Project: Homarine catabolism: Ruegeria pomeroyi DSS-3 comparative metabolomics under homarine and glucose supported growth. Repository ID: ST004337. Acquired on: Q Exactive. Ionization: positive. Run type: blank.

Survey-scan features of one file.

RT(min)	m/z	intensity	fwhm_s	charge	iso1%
9.38	226.0534	1.4e4	8	-	-
9.40	555.5351	2.8e4	14	-	-
9.40	120.0958	2.7e4	14	-	-
9.41	710.5692	3.8e4	30	-	-
9.41	209.9873	2.9e4	16	-	-
9.41	148.0970	2.2e4	9	-	-
9.41	75.0972	2.1e4	14	-	-
9.41	156.1382	1.6e4	8	-	-
9.43	76.1034	6.9e4	14	-	-
9.43	152.0567	5.2e4	15	-	-
9.43	742.5632	2.3e4	12	-	-
9.43	96.0561	1.6e4	5	-	-
9.43	108.0573	1.6e4	31	-	-
9.45	196.0068	2.5e4	27	-	-
9.45	112.0760	2.0e4	7	-	-
9.46	124.1120	3.0e4	7	-	-
9.46	121.0762	2.4e4	20	-	-
9.46	182.0330	2.4e4	15	-	-
9.46	183.0346	2.3e4	18	-	-
9.46	168.0690	2.1e4	7	-	-
9.48	66.0346	3.5e4	87	-	-
9.48	133.0634	3.0e4	18	-	-
9.48	179.1259	2.2e4	34	-	-
9.48	233.1120	1.8e4	9	-	-
9.48	186.1853	1.7e4	6	-	-
9.49	391.9608	2.7e4	5	-	-
9.49	137.1073	1.5e4	8	-	-
9.51	284.0989	5.2e4	18	-	-
9.51	817.0753	3.3e4	39	-	-
9.51	739.5669	2.9e4	5	-	-
9.52	226.1590	3.3e4	28	-	-
9.52	475.5506	3.3e4	5	-	-
9.52	181.9989	2.7e4	27	-	-
9.52	216.0954	1.9e4	25	-	-
9.52	218.2115	1.7e4	6	-	-
9.54	187.1442	3.6e4	134	-	-
9.54	605.5621	2.9e4	9	-	-
9.54	721.0185	2.5e4	6	-	-
9.54	134.0966	2.4e4	6	-	-
9.54	825.0636	1.6e4	9	-	-
9.55	549.0646	1.1e5	32	-	-
9.55	102.0343	3.3e4	25	-	-
9.55	136.0758	3.0e4	20	-	-
9.55	156.1019	2.7e4	26	-	-
9.55	309.5515	2.6e4	13	-	-
9.55	215.0878	2.3e4	13	-	-
9.55	123.9247	2.0e4	13	-	-
9.55	65.0267	1.9e4	21	-	-
9.57	720.0557	1.1e5	42	-	-
9.57	421.5488	7.8e4	23	-	-
9.57	714.0287	6.6e4	47	-	-
9.57	711.5694	5.6e4	19	-	-
9.57	222.1125	4.5e4	118	-	-
9.57	555.5550	4.1e4	34	-	-
9.57	875.5703	3.3e4	20	-	-
9.59	365.5501	1.0e5	34	-	-
9.59	740.5660	4.6e4	20	-	-
9.59	502.0516	3.7e4	20	-	-
9.59	101.0350	1.5e4	6	-	-
9.60	452.0447	6.2e4	33	-	-
9.60	88.0642	4.9e4	27	-	-
9.60	163.0963	4.8e4	15	-	-
9.60	601.0690	3.5e4	34	-	-
9.60	879.0651	3.1e4	8	-	-
9.60	88.0511	1.7e4	9	-	-
9.62	603.0659	1.5e5	35	-	-
9.62	723.0518	1.2e5	41	-	-
9.62	93.0219	8.8e4	18	-	-
9.62	664.0573	8.4e4	43	-	-
9.62	471.5568	6.4e4	28	-	-
9.62	578.5617	5.8e4	14	-	-
9.62	368.5456	3.4e4	25	-	-
9.62	823.0662	3.4e4	31	-	-
9.62	226.7744	2.5e4	14	-	-
9.62	602.0674	2.3e4	12	-	-
9.62	193.1337	1.9e4	10	-	-
9.63	337.0511	9.2e4	34	-	-
9.63	553.5582	7.8e4	25	-	-
9.63	525.5582	6.6e4	18	-	-
9.63	270.1480	6.4e4	40	-	-
9.63	239.0694	5.2e4	12	-	-
9.63	580.5578	4.5e4	16	-	-
9.63	527.5554	4.5e4	22	-	-
9.63	60.0674	4.0e4	6	-	-
9.63	171.0764	3.5e4	14	-	-
9.63	725.0483	3.0e4	21	-	-
9.65	609.0571	1.7e5	38	-	-
9.65	366.5487	8.8e4	31	-	-
9.65	162.0893	7.3e4	11	-	-
9.65	310.5499	6.8e4	37	-	-
9.65	474.5521	5.0e4	24	-	-
9.65	735.9935	2.6e4	10	-	-
9.65	154.0443	2.0e4	6	-	-
9.65	158.9811	1.9e4	8	-	-
9.66	871.0783	1.1e5	33	-	-
9.66	557.0528	1.0e5	30	-	-
9.66	552.5593	9.9e4	30	-	-
9.66	498.0573	6.1e4	18	-	-
9.66	654.0726	4.6e4	13	-	-
9.66	577.5625	4.3e4	30	-	-
